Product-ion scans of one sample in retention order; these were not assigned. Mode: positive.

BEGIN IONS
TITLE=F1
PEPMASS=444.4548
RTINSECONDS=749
109.098 11
121.061 16
123.078 9
133.103 11
135.004 9
139.109 12
140.037 12
151.111 11
163.101 12
203.098 7
234.138 10
237.110 12
284.235 11
309.241 11
315.181 12
319.199 12
343.129 7
374.273 10
389.210 9
401.335 9
442.416 10
444.454 100
END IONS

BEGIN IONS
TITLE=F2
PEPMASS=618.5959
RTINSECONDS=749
89.062 16
97.073 14
109.102 11
167.102 10
214.117 16
218.920 12
229.971 11
232.207 11
264.267 12
274.075 13
310.336 11
317.139 13
329.250 12
476.461 13
533.159 11
557.488 12
564.295 11
615.530 13
615.855 11
616.536 33
616.572 28
618.594 100
END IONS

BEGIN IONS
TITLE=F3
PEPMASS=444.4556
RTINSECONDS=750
158.957 10
166.095 7
174.996 8
175.033 8
178.137 9
181.153 10
191.105 8
207.024 8
237.105 9
252.069 9
291.945 9
298.102 7
315.181 7
357.209 7
381.120 7
382.261 9
389.305 7
401.229 7
404.348 7
407.180 7
416.953 8
444.455 100
END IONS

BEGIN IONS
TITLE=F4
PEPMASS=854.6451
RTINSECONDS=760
194.115 21
229.152 22
253.061 16
265.268 16
268.855 25
284.949 17
348.135 17
349.136 31
377.016 18
393.016 16
414.059 17
414.245 18
435.348 20
466.295 17
522.580 16
611.527 21
654.682 16
661.070 17
677.640 16
850.679 24
851.683 22
854.640 100
END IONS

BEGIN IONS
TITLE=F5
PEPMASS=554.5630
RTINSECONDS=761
124.090 15
146.978 12
165.115 17
216.917 17
226.951 12
264.262 20
267.263 12
280.294 12
282.275 15
282.316 12
294.945 13
296.332 13
297.340 13
464.524 13
492.540 15
493.557 15
535.319 14
551.509 15
551.554 13
551.642 21
552.613 22
554.563 100
END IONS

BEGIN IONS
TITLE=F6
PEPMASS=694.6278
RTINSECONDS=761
111.116 10
120.989 7
151.150 9
164.006 9
184.069 9
225.147 10
226.949 9
232.014 9
273.059 9
284.980 8
287.095 8
302.162 8
410.386 10
475.137 8
494.509 8
593.484 8
599.854 10
629.517 8
631.574 8
638.909 9
692.643 13
694.625 100
END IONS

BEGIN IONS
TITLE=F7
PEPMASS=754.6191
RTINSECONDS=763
95.087 5
105.032 4
110.072 4
117.092 5
135.049 5
163.075 7
181.048 10
181.085 4
184.071 10
235.060 15
243.092 5
253.070 100
254.074 20
271.081 19
272.086 10
284.926 5
305.065 4
311.301 5
349.192 5
353.256 5
383.202 6
618.503 5
END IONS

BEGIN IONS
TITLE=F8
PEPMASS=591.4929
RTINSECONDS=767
125.086 16
148.982 13
262.262 14
268.258 13
282.275 15
306.283 36
307.309 61
308.293 100
309.294 27
310.304 24
322.064 15
323.300 16
325.320 92
325.387 12
326.321 18
327.328 17
588.518 27
588.538 12
589.418 15
589.511 26
589.556 34
591.494 43
END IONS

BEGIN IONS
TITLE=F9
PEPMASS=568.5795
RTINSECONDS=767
159.965 11
264.266 100
265.161 11
265.270 16
282.277 41
282.313 39
283.327 12
300.291 15
301.073 13
310.340 21
311.289 13
313.256 13
512.028 11
520.585 29
521.586 30
535.391 12
548.578 18
565.597 18
566.581 13
566.622 41
566.762 11
568.579 79
END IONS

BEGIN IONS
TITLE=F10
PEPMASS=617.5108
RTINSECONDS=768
117.092 15
124.087 20
136.085 14
149.131 13
223.122 15
261.099 13
264.279 17
278.238 12
301.177 12
306.280 29
336.325 14
444.513 13
445.368 13
487.189 14
555.566 15
557.352 14
570.290 13
615.476 12
615.536 23
615.577 24
615.624 16
617.512 100
END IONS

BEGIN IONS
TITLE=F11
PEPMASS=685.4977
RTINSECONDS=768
109.109 10
114.891 16
120.084 12
138.140 12
179.175 13
191.171 11
220.133 10
296.336 19
299.121 12
354.187 14
361.266 10
374.392 10
389.187 12
429.157 12
500.267 12
517.378 16
547.479 19
617.512 100
618.510 54
618.592 14
628.533 12
683.663 16
END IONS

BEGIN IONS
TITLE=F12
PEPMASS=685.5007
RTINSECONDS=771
109.101 9
111.122 7
139.149 7
179.184 8
187.079 8
252.271 10
275.163 8
317.214 6
358.239 8
450.493 7
519.448 7
549.441 7
617.512 100
618.513 44
618.875 6
619.524 13
620.524 6
627.530 8
629.556 10
639.478 10
666.465 8
685.508 8
END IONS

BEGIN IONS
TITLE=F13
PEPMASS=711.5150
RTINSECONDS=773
90.063 10
121.083 12
124.087 24
133.094 10
151.150 10
158.078 13
165.113 12
173.095 12
321.028 13
327.248 13
372.296 14
411.313 11
413.271 12
432.285 12
454.362 11
501.522 11
523.583 11
574.504 11
643.524 100
644.526 34
708.729 10
709.543 11
END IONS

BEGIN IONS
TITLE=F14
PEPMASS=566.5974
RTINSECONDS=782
134.997 23
148.985 21
177.117 28
177.170 23
254.280 27
256.297 21
264.266 83
282.278 56
282.316 67
284.295 53
311.291 36
313.285 20
348.186 21
381.189 21
386.259 20
506.572 32
520.582 100
521.284 22
521.587 60
532.541 25
548.567 22
564.615 60
END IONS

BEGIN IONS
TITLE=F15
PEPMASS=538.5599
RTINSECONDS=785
133.083 6
177.110 6
195.127 6
216.922 8
254.281 23
255.288 8
264.271 6
282.317 31
286.311 12
312.326 6
355.273 8
401.324 6
432.095 7
472.247 7
492.551 100
493.553 29
494.551 7
519.067 8
520.541 11
520.571 22
520.615 7
536.620 16
END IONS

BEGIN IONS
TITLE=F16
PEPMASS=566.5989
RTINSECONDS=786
104.110 54
196.109 43
198.858 69
216.918 42
233.157 59
235.842 57
255.054 44
257.262 47
264.060 53
264.265 53
282.283 56
282.316 100
284.286 42
296.286 46
307.180 50
325.331 47
411.121 41
426.400 63
520.577 73
521.578 61
564.603 69
564.649 51
END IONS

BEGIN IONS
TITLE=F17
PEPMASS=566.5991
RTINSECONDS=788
109.101 42
112.891 41
124.940 53
130.093 42
142.953 43
193.006 45
196.858 66
198.861 63
223.200 59
254.826 58
264.846 70
282.310 100
283.328 46
284.300 41
314.349 68
425.402 50
426.410 45
431.306 47
507.041 48
519.724 57
550.553 79
564.616 58
END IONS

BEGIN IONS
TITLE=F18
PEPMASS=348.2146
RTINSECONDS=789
124.088 6
125.082 5
148.086 33
151.087 6
165.114 8
166.098 6
172.082 5
184.092 6
188.135 5
189.114 7
190.102 9
206.140 23
207.124 14
212.121 5
230.139 100
230.195 5
231.141 22
232.784 6
248.148 17
287.153 6
309.183 7
330.164 6
END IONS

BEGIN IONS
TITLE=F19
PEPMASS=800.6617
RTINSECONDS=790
135.069 10
138.089 10
184.073 100
185.086 8
193.103 8
256.821 8
264.268 27
265.275 13
278.162 8
283.284 8
295.139 12
522.592 15
523.597 13
564.590 8
590.584 12
591.594 10
602.581 46
603.596 18
620.592 11
621.596 11
622.606 11
782.655 9
END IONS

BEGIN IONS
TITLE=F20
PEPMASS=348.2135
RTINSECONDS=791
98.919 7
124.084 6
148.087 35
149.092 11
165.115 14
166.116 8
186.172 6
190.117 6
206.138 19
207.124 18
207.140 11
216.109 6
227.180 7
230.140 100
231.141 22
232.144 9
233.102 6
236.193 7
240.123 6
248.145 14
290.111 6
307.155 6
END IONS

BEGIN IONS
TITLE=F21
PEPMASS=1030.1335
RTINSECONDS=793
162.087 3
185.083 3
223.099 4
227.132 4
240.098 3
277.178 4
316.779 4
463.339 3
522.598 100
523.601 44
524.597 21
525.602 3
613.649 3
617.540 4
688.616 3
766.646 3
785.580 4
798.419 4
END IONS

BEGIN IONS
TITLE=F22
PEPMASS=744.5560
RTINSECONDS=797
95.089 6
96.047 5
102.069 7
104.111 5
109.098 5
129.052 5
137.133 5
174.106 5
184.072 100
264.265 10
267.263 6
277.069 5
306.298 8
458.030 6
461.299 5
547.480 5
602.545 5
603.533 40
604.533 8
605.539 7
644.549 5
682.442 6
END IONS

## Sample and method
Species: Homo sapiens
Mass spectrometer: maXis
Sample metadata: dose: pH 7.5; clinical group: cystic fibrosis; treatment: culture in medium at set pH; material: cystic fibrosis sputum
Dataset: WinCF pH Experiment Dec 2015
Tags: Cystic Fibrosis
